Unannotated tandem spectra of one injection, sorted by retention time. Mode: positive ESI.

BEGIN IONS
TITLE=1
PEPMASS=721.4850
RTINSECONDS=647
721.4868 999
719.4715 480
267.0871 356
285.0961 256
111.0829 138
417.2471 136
278.9984 134
577.5170 133
202.0736 131
193.0850 122
END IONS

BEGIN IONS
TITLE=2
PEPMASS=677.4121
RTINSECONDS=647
677.4121 999
209.1455 184
320.1850 158
343.9302 158
309.2004 154
283.2381 143
451.2130 143
89.0585 141
90.9767 137
255.2251 137
END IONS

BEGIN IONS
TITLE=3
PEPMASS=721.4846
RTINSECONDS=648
719.4677 999
721.4848 776
670.4174 350
285.1012 281
417.2468 265
576.5128 242
496.3479 186
497.2829 184
157.1054 180
638.4875 166
END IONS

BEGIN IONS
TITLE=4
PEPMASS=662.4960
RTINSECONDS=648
662.4991 999
550.3708 633
552.3534 425
438.2402 214
522.1951 211
551.3324 211
495.2660 201
604.4666 186
273.1880 168
475.2910 165
END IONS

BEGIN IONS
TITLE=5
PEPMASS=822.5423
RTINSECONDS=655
822.5369 999
820.5259 692
819.5281 511
818.5596 406
819.5380 399
761.5614 320
149.0115 307
819.5783 280
67.9095 273
760.5012 259
END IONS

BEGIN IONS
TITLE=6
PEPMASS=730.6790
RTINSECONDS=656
730.6825 999
728.6710 919
235.2087 729
728.6343 729
727.6255 657
686.5891 447
728.1418 403
175.1719 379
591.6568 354
157.1564 330
END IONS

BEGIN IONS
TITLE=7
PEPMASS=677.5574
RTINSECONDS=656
677.5562 999
247.2568 283
157.1319 231
661.5759 193
640.2498 190
229.1380 187
465.4331 187
184.9323 184
453.3401 178
216.9797 175
END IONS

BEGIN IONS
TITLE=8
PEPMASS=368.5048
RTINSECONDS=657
324.3951 999
157.1217 263
155.1096 252
351.3289 228
135.9078 224
105.0574 220
325.3968 217
184.2270 213
349.3863 213
135.0308 203
END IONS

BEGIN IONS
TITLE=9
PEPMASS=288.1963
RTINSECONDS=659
175.0626 999
288.1979 899
186.0556 347
147.0686 297
188.0786 260
230.1161 190
200.0691 189
187.0615 175
286.1792 137
146.0610 121
END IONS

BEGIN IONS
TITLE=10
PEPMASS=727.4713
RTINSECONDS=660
685.4406 999
667.5283 981
666.5277 810
336.1443 621
686.4453 511
392.2024 493
680.4550 487
725.5556 487
281.1781 469
186.1247 445
END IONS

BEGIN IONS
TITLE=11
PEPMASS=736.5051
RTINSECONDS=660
733.4943 999
736.5068 899
734.5095 829
239.0916 520
237.0736 448
733.9954 382
583.2866 347
293.1679 319
597.4859 319
195.1023 310
END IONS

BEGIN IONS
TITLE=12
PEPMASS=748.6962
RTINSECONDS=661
748.6995 999
636.5469 226
688.6619 175
553.5123 163
215.1712 114
442.3741 111
666.6722 103
185.1247 93
157.1597 91
576.5159 91
END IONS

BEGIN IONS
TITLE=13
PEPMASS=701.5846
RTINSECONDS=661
701.5829 999
699.6199 172
356.2998 92
698.6036 92
472.9014 85
233.2496 82
418.3826 81
682.3174 73
229.1926 72
659.4540 72
END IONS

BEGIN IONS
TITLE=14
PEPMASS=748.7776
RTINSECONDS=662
748.7756 999
688.7328 320
689.7466 272
228.1606 219
554.5814 127
744.7749 107
745.7894 103
690.7489 99
442.4297 95
636.5992 95
END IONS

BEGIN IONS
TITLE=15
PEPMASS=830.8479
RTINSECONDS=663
830.8442 999
828.8199 327
768.7916 150
200.1822 99
760.7475 98
771.8210 93
258.7537 87
332.2603 84
193.1477 82
506.4426 80
END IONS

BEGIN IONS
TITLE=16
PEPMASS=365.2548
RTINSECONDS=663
91.0106 999
162.1033 921
279.1786 688
161.0739 655
259.8547 566
243.2203 522
207.2022 511
184.2338 500
231.1324 466
140.1131 400
END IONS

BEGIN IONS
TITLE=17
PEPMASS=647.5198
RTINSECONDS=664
647.5193 999
304.1860 178
350.1992 164
177.1331 116
519.4060 108
462.3427 101
229.0965 94
518.4022 91
406.2726 87
546.4709 76
END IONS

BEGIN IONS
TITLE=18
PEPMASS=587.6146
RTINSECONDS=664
587.6122 999
500.0097 66
409.3142 58
233.1998 57
389.3095 56
216.9519 55
184.9232 53
115.0863 52
417.2720 50
563.4411 49
END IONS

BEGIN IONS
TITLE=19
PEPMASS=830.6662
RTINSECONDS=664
830.6636 999
828.6434 488
770.6511 152
652.6248 124
118.1066 122
353.2058 117
765.5950 95
829.1574 89
117.1063 85
186.9129 85
END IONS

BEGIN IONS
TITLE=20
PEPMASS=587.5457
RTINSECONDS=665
587.5439 999
216.9220 155
206.1280 122
430.4432 113
265.2480 109
585.5273 107
563.3582 103
530.6946 95
177.0641 92
385.2278 89
END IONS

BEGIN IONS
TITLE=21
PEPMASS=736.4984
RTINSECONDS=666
736.5034 999
237.0742 617
734.4822 600
732.5255 558
239.0911 489
213.0086 373
734.5584 355
733.4883 331
261.0759 245
675.4822 227
END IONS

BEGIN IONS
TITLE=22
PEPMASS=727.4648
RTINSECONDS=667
685.4308 999
727.4631 561
294.1341 372
99.0802 280
687.4623 196
186.1233 191
686.5157 162
686.4354 158
203.1260 151
424.2542 149
END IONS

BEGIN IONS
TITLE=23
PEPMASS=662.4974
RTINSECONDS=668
662.4928 999
550.3718 190
109.1055 112
371.1548 111
336.1733 106
438.2490 98
523.4669 97
157.0481 96
144.0743 90
464.3211 87
END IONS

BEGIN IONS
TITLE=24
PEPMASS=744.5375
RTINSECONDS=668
744.5397 999
211.0587 184
742.5298 152
251.0942 147
632.4158 125
296.0905 114
515.4305 113
268.9204 104
631.0701 104
146.8579 102
END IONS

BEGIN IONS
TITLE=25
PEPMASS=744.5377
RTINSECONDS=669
744.5383 999
742.5258 245
684.5057 97
702.4255 77
298.0228 71
291.2462 63
233.1842 61
456.8634 61
308.1477 60
687.1566 60
END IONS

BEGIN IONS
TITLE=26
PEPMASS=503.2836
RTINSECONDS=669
503.2841 999
501.3385 310
501.3942 300
457.2776 283
501.4266 254
301.1971 172
371.1532 155
374.2633 155
252.8847 152
458.2780 152
END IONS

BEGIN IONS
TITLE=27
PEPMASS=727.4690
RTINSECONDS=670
685.4362 999
686.4315 677
294.1338 607
687.4429 601
477.3211 569
175.1261 537
727.4667 516
232.1495 489
258.1774 398
200.1200 365
END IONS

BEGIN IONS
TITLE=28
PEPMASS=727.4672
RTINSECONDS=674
294.1376 999
727.4662 846
312.1486 619
666.5281 582
686.4428 502
685.4396 466
398.7840 411
255.2276 405
274.2202 398
320.9601 355
END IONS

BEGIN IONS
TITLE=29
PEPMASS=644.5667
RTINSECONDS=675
213.0981 999
644.5583 497
535.3770 466
193.0716 412
211.0804 390
392.3301 364
423.2386 313
231.1037 291
477.3748 265
642.6124 251
END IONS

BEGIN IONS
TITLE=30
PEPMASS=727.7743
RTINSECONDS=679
727.7847 999
685.7269 844
686.7377 539
200.2098 508
309.2779 469
294.2635 349
253.2777 340
293.2967 318
649.7432 318
468.4157 310
END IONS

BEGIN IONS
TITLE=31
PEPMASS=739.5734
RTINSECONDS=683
308.1489 999
575.4201 398
739.5644 380
684.5150 285
576.4337 276
244.1242 265
248.1348 244
306.1406 235
311.1168 212
737.4547 210
END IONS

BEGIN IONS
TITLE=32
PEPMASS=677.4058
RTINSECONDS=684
677.4058 999
607.3906 223
634.5140 223
262.0980 194
139.1487 170
532.5701 170
186.9082 163
370.2004 156
635.4301 149
95.0250 144
END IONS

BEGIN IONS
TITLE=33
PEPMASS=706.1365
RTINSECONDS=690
706.1435 999
117.0888 956
218.9169 459
371.7280 406
663.4509 406
383.6656 363
380.2467 358
438.2906 358
704.5410 358
157.1023 354
END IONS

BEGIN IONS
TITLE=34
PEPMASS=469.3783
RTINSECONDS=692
469.3834 999
104.9734 756
198.9603 576
287.1765 525
205.1591 395
116.0522 367
184.8869 367
230.2414 367
199.9674 327
371.1765 327
END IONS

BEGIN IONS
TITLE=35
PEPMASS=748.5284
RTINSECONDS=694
748.5316 999
688.5146 536
689.5139 271
666.5264 257
744.5338 229
746.5402 184
251.0926 180
703.4034 173
702.4109 164
745.5193 130
END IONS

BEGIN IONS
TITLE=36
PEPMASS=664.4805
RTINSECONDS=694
661.4673 999
664.4812 830
662.4705 742
607.3952 245
549.3468 183
87.0443 178
662.9126 174
528.4490 166
244.1458 159
511.5456 159
END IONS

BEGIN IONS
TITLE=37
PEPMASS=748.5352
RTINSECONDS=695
748.5386 999
745.5538 376
688.5145 312
702.4030 224
666.3293 165
687.6128 134
666.5911 132
157.0886 121
139.1005 117
521.2801 117
END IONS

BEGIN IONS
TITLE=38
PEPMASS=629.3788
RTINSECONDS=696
629.3806 999
620.8952 120
107.9675 105
175.1305 104
419.9884 101
598.4058 101
193.1255 96
247.0870 96
275.1131 96
358.1421 92
END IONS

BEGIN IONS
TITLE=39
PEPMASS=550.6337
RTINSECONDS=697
550.6321 999
298.3462 160
176.0777 99
491.3214 90
511.7459 88
531.3348 80
375.7223 79
348.0342 78
132.9943 77
299.3589 73
END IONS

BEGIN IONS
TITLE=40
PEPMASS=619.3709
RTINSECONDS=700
619.3745 999
545.8419 148
573.3678 144
228.9725 142
616.5942 139
175.0299 133
616.5433 127
106.0731 125
235.1044 125
574.3787 125
END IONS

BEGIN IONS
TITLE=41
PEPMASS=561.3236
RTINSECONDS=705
561.3252 999
559.3803 382
559.5080 255
516.3207 242
281.2938 188
547.3389 145
503.2895 138
515.3802 138
559.7565 136
529.7261 131
END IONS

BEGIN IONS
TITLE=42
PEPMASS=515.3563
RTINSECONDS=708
515.3513 999
513.4061 338
469.3217 181
284.2731 146
470.3076 137
513.4469 122
155.1061 119
413.2691 119
132.1004 113
177.0625 113
END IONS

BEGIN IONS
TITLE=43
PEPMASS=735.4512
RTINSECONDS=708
735.4505 999
209.1915 143
322.2122 139
732.6602 139
733.5504 130
379.1637 128
620.3595 124
233.2140 117
697.5610 113
186.1271 108
END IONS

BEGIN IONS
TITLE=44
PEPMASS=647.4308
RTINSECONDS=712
608.4147 999
609.4228 338
647.4296 244
609.4744 118
623.9228 89
186.1277 87
610.4200 86
645.5985 86
524.1269 80
591.3777 78
END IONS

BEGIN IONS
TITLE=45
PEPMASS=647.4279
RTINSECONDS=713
608.4148 999
609.4210 371
647.4327 328
645.4843 225
282.2693 89
529.9417 89
610.4131 87
578.4744 83
256.9086 76
569.6487 70
END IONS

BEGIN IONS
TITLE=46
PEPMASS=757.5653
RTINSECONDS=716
757.5666 999
87.0416 230
226.9550 160
515.3780 147
645.4510 147
755.5203 142
215.1755 123
642.9727 117
389.2807 109
467.2343 108
END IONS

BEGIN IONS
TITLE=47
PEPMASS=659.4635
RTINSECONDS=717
659.4695 999
320.8700 209
419.2547 197
657.5383 193
657.3422 184
549.4733 170
251.1684 158
657.1638 158
457.0139 153
656.8738 153
END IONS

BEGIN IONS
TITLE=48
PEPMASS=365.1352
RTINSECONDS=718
184.8942 999
169.0882 808
181.1747 691
182.8966 676
363.2109 661
158.9628 602
160.0335 588
306.1548 588
141.9626 573
226.9531 573
END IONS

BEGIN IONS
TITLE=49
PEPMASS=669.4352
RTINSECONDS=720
669.4351 999
158.9635 250
667.5436 226
667.4193 190
311.2889 177
143.1067 165
244.8421 139
269.1053 139
572.4976 139
430.3985 136
END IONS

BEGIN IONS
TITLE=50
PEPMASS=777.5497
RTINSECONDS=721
777.5569 999
775.5345 367
267.0876 257
206.1543 215
115.0736 161
130.1629 161
101.0594 159
254.0888 154
611.3742 147
719.4865 147
END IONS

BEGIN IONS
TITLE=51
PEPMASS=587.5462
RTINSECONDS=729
587.5447 999
178.9716 177
107.9682 168
186.1210 156
260.0167 156
157.1274 154
162.0495 150
245.1845 150
226.9524 143
279.9514 141
END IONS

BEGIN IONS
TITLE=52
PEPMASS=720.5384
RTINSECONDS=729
720.5452 999
87.0418 249
608.4109 232
548.3874 228
278.1522 220
46.0425 169
233.1767 151
423.2729 148
518.8692 148
310.2034 146
END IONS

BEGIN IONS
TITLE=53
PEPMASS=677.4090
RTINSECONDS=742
677.4114 999
675.4661 443
675.5464 305
133.0918 218
663.4297 197
217.9328 194
297.0737 188
258.1173 182
486.4737 180
146.9570 174
END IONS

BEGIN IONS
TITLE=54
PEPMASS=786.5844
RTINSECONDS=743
786.5843 999
376.1844 290
784.5710 288
619.3833 189
783.2158 189
89.0603 180
583.4766 172
619.8880 165
731.5507 160
354.9849 158
END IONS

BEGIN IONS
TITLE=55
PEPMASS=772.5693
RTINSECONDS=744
772.5699 999
392.2827 345
335.2209 186
117.0977 159
443.7816 150
716.5306 150
267.1495 146
770.6489 146
176.0637 132
294.9453 130
END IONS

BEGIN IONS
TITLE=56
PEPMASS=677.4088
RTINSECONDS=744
677.4079 999
133.0959 185
337.8479 178
427.0242 164
675.6824 157
675.4573 152
149.0048 150
211.0469 150
362.2921 150
489.3262 150
END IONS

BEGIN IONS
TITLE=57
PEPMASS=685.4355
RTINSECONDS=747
685.4352 999
241.0743 384
151.0719 264
683.4388 222
226.9548 191
148.9658 173
577.3616 173
200.9499 171
216.9222 171
459.6583 171
END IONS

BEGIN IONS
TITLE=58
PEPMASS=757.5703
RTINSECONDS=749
757.5685 999
179.0788 161
281.0081 155
87.0459 146
200.9565 146
399.0756 141
691.5790 141
389.2484 139
117.0895 137
467.2075 133
END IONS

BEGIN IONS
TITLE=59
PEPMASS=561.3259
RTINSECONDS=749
559.3851 999
561.3270 852
559.5224 619
515.3223 198
282.2804 184
161.0244 170
299.3119 149
308.2927 147
176.0734 145
184.8846 145
END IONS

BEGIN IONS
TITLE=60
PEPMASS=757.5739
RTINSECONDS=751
757.5746 999
691.5284 136
755.6191 106
87.0795 104
495.3233 95
185.1094 94
521.5981 94
635.5253 92
366.0764 88
379.0335 88
END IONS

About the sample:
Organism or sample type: Pseudomonas aeruginosa
MS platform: maXis
Preparation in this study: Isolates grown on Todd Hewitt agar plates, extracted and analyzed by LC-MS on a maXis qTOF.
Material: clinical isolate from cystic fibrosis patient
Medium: Todd Hewitt agar
Project: CF Strains Todd Hewitt Agar
Accession: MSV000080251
